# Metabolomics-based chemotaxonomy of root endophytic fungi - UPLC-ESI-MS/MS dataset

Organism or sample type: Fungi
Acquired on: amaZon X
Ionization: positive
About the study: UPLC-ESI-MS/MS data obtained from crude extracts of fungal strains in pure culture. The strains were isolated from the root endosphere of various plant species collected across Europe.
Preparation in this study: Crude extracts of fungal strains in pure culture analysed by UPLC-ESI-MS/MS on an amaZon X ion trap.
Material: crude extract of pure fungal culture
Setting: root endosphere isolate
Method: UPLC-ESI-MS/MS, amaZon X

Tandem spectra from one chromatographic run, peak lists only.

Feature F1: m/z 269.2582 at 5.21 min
251.0784	100
209.0980	64
207.0827	62
225.0808	44
141.0669	39
233.0570	33
219.0540	21
165.0935	17
111.1201	12
181.0750	11
205.1205	10
252.0820	8
208.1315	8
175.0924	8

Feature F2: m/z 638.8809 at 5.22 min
331.0435	100
547.0291	33
503.0891	18
621.1639	17
548.0732	12
529.0444	12
332.0759	12
504.0263	10
619.0958	10
592.9685	10
487.0529	9
590.9520	9
549.0495	8
622.0721	8

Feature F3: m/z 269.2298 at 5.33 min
251.0821	100
207.0561	64
209.0869	51
233.0591	39
225.0533	36
141.0678	35
219.0372	24
205.0653	16
139.0503	16
165.0825	15
249.0803	11
179.0582	9
181.0489	8
111.1170	8

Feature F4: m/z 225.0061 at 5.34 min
207.0264	100
165.0816	95
179.0501	54
113.0465	48
137.0403	35
151.0481	27
147.0501	26
139.1390	23
167.0368	20
175.0329	19
109.1023	16
152.0642	15
188.9874	13
149.0810	13

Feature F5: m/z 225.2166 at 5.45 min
207.0502	100
113.0680	50
165.0199	44
204.9600	28
179.1278	24
175.0528	19
105.0406	16
190.9665	16
137.0435	15
123.0576	13
147.1461	13
109.0234	13
177.0358	12
178.9273	12

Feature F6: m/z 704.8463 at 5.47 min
558.2683	100
559.2924	47
396.2725	39
397.1718	20
378.2161	14
639.9515	9
560.2681	9
379.2632	7
688.3034	5
542.1509	5
600.3218	4
658.5565	4
394.1770	3
685.9274	3

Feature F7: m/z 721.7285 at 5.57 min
576.3160	100
574.2574	83
412.2301	48
575.2976	47
414.2625	39
692.3187	24
577.3389	22
413.2920	14
704.3278	12
693.2726	12
705.3492	12
702.2718	11
415.1804	10
380.1584	8

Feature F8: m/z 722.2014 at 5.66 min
576.2916	100
414.3103	51
577.2618	37
415.3227	13
578.2892	9
704.3604	7
396.2493	7
378.2825	4
397.3784	3
380.3773	3

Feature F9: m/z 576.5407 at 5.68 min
414.2814	100
558.2128	38
415.2175	26
396.1936	16
559.2542	15
378.1825	11
557.1561	10
398.2982	8
397.2776	7
560.1407	7
396.3991	7
380.2623	5
545.1124	5
558.9934	5

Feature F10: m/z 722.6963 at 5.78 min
576.2975	100
414.2917	40
704.3496	31
577.3228	30
415.3102	15
398.2834	11
578.2385	11
705.3045	11
720.3228	10
396.3095	10
397.3404	4
416.2948	4
378.3231	4
380.3664	4

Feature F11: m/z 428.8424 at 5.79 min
410.2585	100
412.2580	81
260.1648	71
411.2126	37
413.2527	25
394.2587	20
261.1473	18
382.3170	17
426.2434	11
197.1300	10
150.1698	9
283.0715	8
401.3117	7
164.1424	7

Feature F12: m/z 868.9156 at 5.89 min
706.3829	100
722.3674	92
398.3007	63
723.3763	42
707.3654	42
399.3324	18
724.3564	9
708.4614	8
560.3538	7
380.2855	7
561.3423	4
